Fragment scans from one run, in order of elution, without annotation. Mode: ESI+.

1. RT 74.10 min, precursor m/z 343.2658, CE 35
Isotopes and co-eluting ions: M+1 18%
173.187 2
174.929 2
247.211 3
301.083 4
307.018 7
325.283 100

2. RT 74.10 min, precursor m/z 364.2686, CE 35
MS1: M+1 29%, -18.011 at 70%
127.051 11
131.044 9
133.177 10
178.180 12
178.951 7
185.189 18
203.013 13
237.177 8
274.135 12
277.222 16
279.043 8
289.740 7
305.295 23
315.182 8
325.106 22
328.707 41
346.275 100
347.280 43

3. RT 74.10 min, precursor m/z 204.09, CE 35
84.009 3
84.971 4
95.973 11
113.988 65
125.940 58
126.895 6
138.022 33
143.915 100
144.966 10
150.039 7
156.052 21
161.998 7
168.013 95
174.135 4
185.986 48
186.996 4

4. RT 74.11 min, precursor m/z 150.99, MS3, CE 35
122.930 100

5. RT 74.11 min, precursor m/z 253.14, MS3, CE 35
150.860 78
226.376 55
238.083 100

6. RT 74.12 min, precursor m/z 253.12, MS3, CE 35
123.149 12
128.848 27
132.946 17
150.955 100
157.237 11
209.421 5
225.308 29
238.349 9

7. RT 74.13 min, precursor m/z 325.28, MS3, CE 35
109.107 5
137.228 8
143.045 7
151.196 5
169.160 12
171.279 6
172.903 5
181.011 7
183.252 23
193.088 5
195.069 7
197.138 13
199.024 8
211.201 22
225.294 7
247.340 44
265.059 12
307.299 100

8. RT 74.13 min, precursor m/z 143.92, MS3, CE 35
125.946 100

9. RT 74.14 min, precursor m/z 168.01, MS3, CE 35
80.929 2
98.188 3
107.969 15
108.992 7
109.936 100
121.971 3
124.073 6
126.051 97
127.026 12
138.057 22
149.934 41

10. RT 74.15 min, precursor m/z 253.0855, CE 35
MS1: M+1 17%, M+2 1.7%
108.973 2
128.874 8
130.032 5
151.107 100
152.077 13
167.019 6
169.061 4
175.052 2
178.953 3
197.223 5
199.032 2
225.172 16
235.080 23
238.217 27
251.196 4

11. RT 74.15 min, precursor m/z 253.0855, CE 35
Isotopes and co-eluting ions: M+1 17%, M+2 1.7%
129.065 16
147.816 3
150.926 100
151.997 28
165.056 4
178.904 4
180.116 4
194.082 4
194.987 5
207.155 7
209.978 4
217.162 12
224.142 4
226.195 10
235.153 9
236.189 14
238.134 18
239.020 7

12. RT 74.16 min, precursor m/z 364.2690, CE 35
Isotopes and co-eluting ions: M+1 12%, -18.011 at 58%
106.852 6
111.903 11
145.003 7
151.078 16
159.206 9
176.918 15
185.182 7
259.209 7
265.010 9
266.095 6
277.124 6
305.038 20
314.658 11
320.724 14
328.344 35
329.115 7
345.998 100
347.153 66

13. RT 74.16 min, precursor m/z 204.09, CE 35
83.968 2
95.958 10
99.112 2
114.023 43
125.938 38
138.022 25
143.973 77
144.973 5
149.917 5
155.901 19
162.038 7
167.888 100
186.090 35
187.118 4

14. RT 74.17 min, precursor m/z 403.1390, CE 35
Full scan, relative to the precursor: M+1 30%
339.364 5
340.969 6
342.337 4
343.099 2
355.198 13
357.192 5
358.973 3
369.134 19
370.267 55
371.265 5
373.204 100
374.216 13
385.277 8
387.293 55
388.195 58
389.163 6

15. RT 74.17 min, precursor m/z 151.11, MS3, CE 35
94.752 100

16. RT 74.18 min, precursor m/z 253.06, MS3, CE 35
224.960 100
237.967 53

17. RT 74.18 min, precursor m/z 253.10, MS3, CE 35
103.008 50
151.157 100
196.766 42
237.994 36

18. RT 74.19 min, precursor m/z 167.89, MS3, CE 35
107.950 56
109.889 88
125.976 59
127.100 40
150.026 100

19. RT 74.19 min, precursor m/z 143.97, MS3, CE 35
125.946 100

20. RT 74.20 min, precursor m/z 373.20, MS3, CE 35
285.085 3
285.940 5
312.263 24
312.966 8
315.311 5
330.016 32
331.028 11
339.380 9
340.319 72
341.205 97
343.340 3
345.139 100
345.979 5
355.288 8
357.142 22
358.109 38
359.168 5
371.033 12

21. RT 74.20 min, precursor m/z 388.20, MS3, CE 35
267.616 5
344.497 13
354.326 25
370.108 63
373.363 100

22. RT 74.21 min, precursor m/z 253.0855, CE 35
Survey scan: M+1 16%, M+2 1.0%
128.843 7
147.194 7
151.050 100
152.101 29
166.027 8
169.071 18
171.136 7
187.780 6
194.189 17
196.998 6
198.002 7
208.261 12
210.078 6
233.082 5
236.180 65
237.179 17
238.040 29
239.181 10

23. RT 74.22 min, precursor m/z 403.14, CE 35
296.297 3
324.084 5
326.889 7
328.916 3
339.240 13
341.200 7
342.295 6
355.282 16
357.128 8
365.783 4
370.286 53
371.348 11
373.200 100
374.236 14
385.251 4
387.270 65
388.215 95
389.245 10

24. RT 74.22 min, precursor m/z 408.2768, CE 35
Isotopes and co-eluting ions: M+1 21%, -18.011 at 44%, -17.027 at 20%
175.013 6
199.144 9
224.159 12
259.115 4
261.249 7
341.217 9
362.999 4
373.330 5
374.411 6
390.345 100
391.230 5
399.163 14

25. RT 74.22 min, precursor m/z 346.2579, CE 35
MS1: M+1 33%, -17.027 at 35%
120.931 81
137.101 24
167.007 8
176.977 21
210.918 41
223.027 9
275.087 16
328.305 100
329.195 49

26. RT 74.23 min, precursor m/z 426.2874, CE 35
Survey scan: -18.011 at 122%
139.002 44
149.096 32
227.127 15
229.077 18
262.127 20
336.076 39
339.913 51
346.124 49
350.240 9
357.308 22
369.454 22
373.185 8
376.847 45
379.225 18
389.065 19
390.970 11
408.069 100
409.445 31

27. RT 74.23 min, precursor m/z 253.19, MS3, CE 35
150.852 100
183.183 37
213.341 13
238.057 45

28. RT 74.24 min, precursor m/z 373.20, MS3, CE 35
270.055 15
285.175 13
287.331 8
303.152 8
312.106 29
312.910 6
326.988 13
330.246 41
340.151 69
341.230 67
342.072 16
345.328 100
346.271 9
355.380 7
357.357 8
358.230 25
359.355 5
371.498 11

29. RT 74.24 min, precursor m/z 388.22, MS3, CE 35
160.241 15
231.219 25
303.352 4
339.255 8
353.950 16
355.154 6
357.140 14
369.120 13
370.124 98
372.136 55
373.244 100

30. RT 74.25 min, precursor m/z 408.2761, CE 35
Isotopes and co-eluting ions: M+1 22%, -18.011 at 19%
168.858 8
192.128 14
241.167 6
247.282 10
264.299 8
265.260 18
299.245 7
323.381 7
330.184 7
333.196 7
334.254 10
350.274 10
354.969 24
364.370 11
366.986 32
373.052 24
390.459 100
400.169 6

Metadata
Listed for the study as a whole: food metagenome, blank sample
Mass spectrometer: LTQ-FT (Thermo Fisher Scientific)
Sample: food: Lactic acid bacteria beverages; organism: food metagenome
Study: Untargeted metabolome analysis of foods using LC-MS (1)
